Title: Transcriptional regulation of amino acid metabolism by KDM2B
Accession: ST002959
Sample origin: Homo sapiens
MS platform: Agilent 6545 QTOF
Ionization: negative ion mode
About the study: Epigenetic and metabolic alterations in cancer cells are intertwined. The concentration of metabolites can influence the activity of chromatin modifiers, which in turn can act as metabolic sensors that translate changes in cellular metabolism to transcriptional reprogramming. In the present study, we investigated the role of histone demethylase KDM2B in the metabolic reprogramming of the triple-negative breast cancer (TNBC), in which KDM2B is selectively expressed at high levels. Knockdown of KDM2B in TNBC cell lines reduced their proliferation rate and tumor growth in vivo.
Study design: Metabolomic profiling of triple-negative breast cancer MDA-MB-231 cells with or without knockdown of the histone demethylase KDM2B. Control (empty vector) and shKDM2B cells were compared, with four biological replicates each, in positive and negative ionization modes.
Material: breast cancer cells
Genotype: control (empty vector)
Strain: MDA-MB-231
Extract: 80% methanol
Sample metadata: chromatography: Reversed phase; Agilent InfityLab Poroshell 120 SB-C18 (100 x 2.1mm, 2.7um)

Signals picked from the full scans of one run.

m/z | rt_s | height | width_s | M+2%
884.8442 | 63 | 1.4e5 | 3 | -
578.8683 | 63 | 1.2e5 | 3 | -
902.8260 | 64 | 3.9e5 | 3 | -
793.3634 | 64 | 3.6e5 | 3 | -
721.8623 | 64 | 3.3e5 | 2 | -
962.8264 | 64 | 3.0e5 | 3 | -
611.8935 | 64 | 2.5e5 | 4 | -
974.8258 | 64 | 2.0e5 | 3 | -
748.3708 | 64 | 1.9e5 | 3 | -
782.8659 | 64 | 1.7e5 | 3 | -
1061.8003 | 64 | 1.4e5 | 2 | -
878.8274 | 64 | 1.3e5 | 2 | -
773.8701 | 64 | 1.1e5 | 2 | -
719.8561 | 64 | 1.1e5 | 3 | -
944.8078 | 64 | 3.2e5 | 2 | -
128.9581 | 65 | 3.4e5 | 3 | -
256.8761 | 66 | 3.7e5 | 2 | -
148.9486 | 66 | 1.3e5 | 4 | -
308.8013 | 67 | 1.4e5 | 6 | -
250.8427 | 67 | 1.4e5 | 4 | -
438.7221 | 68 | 2.8e5 | 5 | -
447.7086 | 68 | 2.4e5 | 5 | -
535.6451 | 68 | 2.2e5 | 5 | -
497.6795 | 68 | 2.1e5 | 5 | -
527.6578 | 68 | 2.8e5 | 5 | -
615.5949 | 68 | 1.9e5 | 4 | -
555.6372 | 69 | 2.1e5 | 6 | -
459.7068 | 69 | 1.0e5 | 3 | -
660.5488 | 70 | 3.5e5 | 5 | -
611.5678 | 70 | 3.4e5 | 3 | -
405.7166 | 70 | 2.8e5 | 4 | -
720.5001 | 70 | 2.6e5 | 4 | -
140.9168 | 70 | 2.2e5 | 3 | -
380.7407 | 70 | 2.1e5 | 3 | -
521.6336 | 70 | 2.0e5 | 3 | -
525.6285 | 70 | 1.9e5 | 3 | -
639.5497 | 70 | 1.8e5 | 4 | -
726.4849 | 70 | 1.5e5 | 3 | -
598.5560 | 70 | 1.4e5 | 3 | -
366.7596 | 70 | 1.4e5 | 5 | -
748.4791 | 70 | 1.3e5 | 3 | -
760.4902 | 70 | 1.2e5 | 4 | -
699.5025 | 70 | 1.2e5 | 3 | -
812.3943 | 70 | 3.9e5 | 3 | -
676.5078 | 70 | 3.9e5 | 4 | -
630.5776 | 70 | 3.8e5 | 3 | -
493.6528 | 70 | 3.7e5 | 4 | -
602.5875 | 70 | 3.7e5 | 5 | -
581.5898 | 70 | 3.4e5 | 3 | -
551.6124 | 70 | 3.4e5 | 4 | -
542.6309 | 70 | 3.4e5 | 5 | -
634.5244 | 70 | 3.4e5 | 3 | -
604.5839 | 70 | 3.3e5 | 4 | -
414.7355 | 70 | 3.2e5 | 3 | -
600.5925 | 70 | 3.2e5 | 4 | -
379.7419 | 70 | 3.1e5 | 5 | -
546.6240 | 70 | 3.0e5 | 3 | -
802.4548 | 70 | 2.9e5 | 2 | -
814.3908 | 70 | 2.9e5 | 3 | -
702.5327 | 70 | 2.9e5 | 5 | -
609.5697 | 70 | 2.9e5 | 3 | -
662.5443 | 70 | 2.8e5 | 4 | -
806.4491 | 70 | 2.8e5 | 3 | -
495.6504 | 70 | 2.7e5 | 4 | -
704.5324 | 70 | 2.7e5 | 4 | -
378.7434 | 70 | 2.4e5 | 4 | -
718.5034 | 70 | 2.4e5 | 5 | -
692.4826 | 70 | 2.3e5 | 3 | -
589.5727 | 70 | 2.3e5 | 3 | -
674.5097 | 70 | 2.3e5 | 3 | -
658.5510 | 70 | 2.2e5 | 4 | -
633.5582 | 70 | 2.2e5 | 3 | -
721.4922 | 70 | 2.2e5 | 3 | -
550.6145 | 70 | 2.2e5 | 3 | -
554.6080 | 70 | 2.1e5 | 3 | -
610.5692 | 70 | 2.1e5 | 3 | -
727.4824 | 70 | 2.1e5 | 3 | -
583.5871 | 70 | 2.1e5 | 4 | -
736.4688 | 70 | 2.0e5 | 3 | -
601.5838 | 70 | 2.0e5 | 4 | -
517.6412 | 70 | 2.0e5 | 4 | -
778.4589 | 70 | 2.0e5 | 3 | -
649.5270 | 70 | 1.9e5 | 3 | -
776.4601 | 70 | 1.9e5 | 3 | -
690.5301 | 70 | 1.9e5 | 3 | -
597.5580 | 70 | 1.9e5 | 3 | -
696.4758 | 70 | 1.8e5 | 3 | -
673.5525 | 70 | 1.8e5 | 3 | -
367.7521 | 70 | 1.8e5 | 5 | -
728.4828 | 70 | 1.7e5 | 3 | -
569.5781 | 70 | 1.6e5 | 3 | -
424.7181 | 70 | 1.6e5 | 5 | -
716.5097 | 70 | 1.5e5 | 3 | -
565.6233 | 70 | 1.5e5 | 4 | -
351.7607 | 70 | 1.5e5 | 3 | -
627.5352 | 70 | 1.5e5 | 3 | -
349.7636 | 70 | 1.5e5 | 3 | -
563.6249 | 70 | 1.4e5 | 5 | -
669.5257 | 70 | 1.3e5 | 3 | -
300.7488 | 70 | 1.3e5 | 4 | -
491.6563 | 70 | 1.1e5 | 4 | -
487.6635 | 71 | 3.9e5 | 3 | -
369.7486 | 71 | 3.9e5 | 4 | -
636.5209 | 71 | 3.7e5 | 4 | -
457.6853 | 71 | 3.6e5 | 4 | -
455.6891 | 71 | 3.6e5 | 5 | -
798.4172 | 71 | 3.6e5 | 3 | -
624.5866 | 71 | 3.4e5 | 4 | -
524.6615 | 71 | 3.2e5 | 5 | -
790.4279 | 71 | 3.1e5 | 3 | -
680.5010 | 71 | 3.1e5 | 3 | -
499.6768 | 71 | 3.0e5 | 5 | -
492.6545 | 71 | 2.9e5 | 4 | -
694.4805 | 71 | 2.8e5 | 3 | -
427.7070 | 71 | 2.8e5 | 4 | -
368.7502 | 71 | 2.7e5 | 5 | -
553.6097 | 71 | 2.7e5 | 4 | -
631.5648 | 71 | 2.3e5 | 3 | -
531.6155 | 71 | 2.3e5 | 3 | -
599.5546 | 71 | 1.9e5 | 3 | -
647.5313 | 71 | 1.9e5 | 3 | -
734.4740 | 71 | 1.8e5 | 3 | -
339.7708 | 71 | 1.7e5 | 3 | -
505.6667 | 71 | 1.4e5 | 4 | -
664.5416 | 71 | 1.3e5 | 3 | -
820.4488 | 71 | 1.3e5 | 4 | -
738.4643 | 71 | 1.3e5 | 4 | -
395.7329 | 71 | 1.2e5 | 5 | -
762.4858 | 71 | 1.1e5 | 4 | -
517.7761 | 72 | 3.6e5 | 3 | -
457.8211 | 72 | 3.6e5 | 3 | -
436.8516 | 72 | 3.6e5 | 3 | -
451.8664 | 72 | 3.0e5 | 5 | -
494.8110 | 72 | 2.6e5 | 3 | -
575.7351 | 72 | 2.4e5 | 3 | -
700.5351 | 72 | 2.1e5 | 4 | -
355.8419 | 72 | 2.0e5 | 3 | -
357.8384 | 72 | 2.0e5 | 3 | -
407.7134 | 72 | 1.9e5 | 5 | -
173.1032 | 72 | 1.8e5 | 3 | -
509.8256 | 72 | 1.8e5 | 3 | -
378.8939 | 72 | 1.5e5 | 3 | -
430.7272 | 72 | 1.5e5 | 4 | -
856.4217 | 72 | 1.2e5 | 5 | -
333.9526 | 72 | 3.8e5 | 4 | -
391.9116 | 72 | 3.7e5 | 3 | -
335.9500 | 72 | 3.2e5 | 4 | -
299.8800 | 72 | 3.0e5 | 3 | -
239.9239 | 72 | 2.9e5 | 5 | -
297.8829 | 72 | 2.5e5 | 3 | -
440.8935 | 72 | 2.5e5 | 3 | -
579.7766 | 72 | 2.3e5 | 4 | -
176.0083 | 72 | 2.2e5 | 4 | -
238.8623 | 72 | 1.7e5 | 7 | -
449.8710 | 72 | 1.5e5 | 3 | -
131.0449 | 72 | 1.5e5 | 4 | -
409.9864 | 72 | 1.4e5 | 3 | -
104.0338 | 72 | 1.4e5 | 4 | -
230.8575 | 73 | 3.9e5 | 4 | -
380.9381 | 73 | 3.9e5 | 3 | -
275.9939 | 73 | 3.8e5 | 4 | -
583.8191 | 73 | 3.0e5 | 3 | -
397.9500 | 73 | 2.9e5 | 3 | -
277.9907 | 73 | 2.9e5 | 4 | -
441.8772 | 73 | 2.9e5 | 2 | -
367.1047 | 73 | 2.7e5 | 3 | -
382.9353 | 73 | 2.7e5 | 3 | -
455.9091 | 73 | 2.6e5 | 4 | -
513.8672 | 73 | 2.5e5 | 3 | -
350.0310 | 73 | 2.4e5 | 4 | -
439.8812 | 73 | 2.3e5 | 3 | -
332.9469 | 73 | 2.2e5 | 5 | -
641.7769 | 73 | 2.0e5 | 3 | -
342.8741 | 73 | 1.9e5 | 5 | -
352.0276 | 73 | 1.8e5 | 4 | -
559.8404 | 73 | 1.5e5 | 4 | -
359.0446 | 73 | 1.3e5 | 3 | -
375.9679 | 73 | 1.1e5 | 3 | -
175.0236 | 73 | 1.1e5 | 4 | -
703.7767 | 73 | 8.8e4 | 3 | -
286.0599 | 74 | 3.9e5 | 4 | -
378.0126 | 74 | 3.9e5 | 3 | -
221.9833 | 74 | 3.8e5 | 3 | -
501.8810 | 74 | 3.7e5 | 3 | -
138.9134 | 74 | 3.7e5 | 5 | -
179.0551 | 74 | 3.7e5 | 7 | -
316.0123 | 74 | 3.5e5 | 3 | -
585.8620 | 74 | 3.3e5 | 3 | -
242.0794 | 74 | 3.0e5 | 4 | -
172.8980 | 74 | 2.8e5 | 5 | -
435.0394 | 74 | 2.8e5 | 3 | -
373.9706 | 74 | 2.6e5 | 3 | -
251.9887 | 74 | 2.3e5 | 3 | -
457.9530 | 74 | 2.3e5 | 3 | -
241.9599 | 74 | 2.2e5 | 3 | -
214.0324 | 74 | 2.1e5 | 4 | -
189.0339 | 74 | 2.1e5 | 4 | -
554.9991 | 74 | 2.0e5 | 3 | -
519.9535 | 74 | 1.9e5 | 2 | -
373.0396 | 74 | 1.9e5 | 3 | -
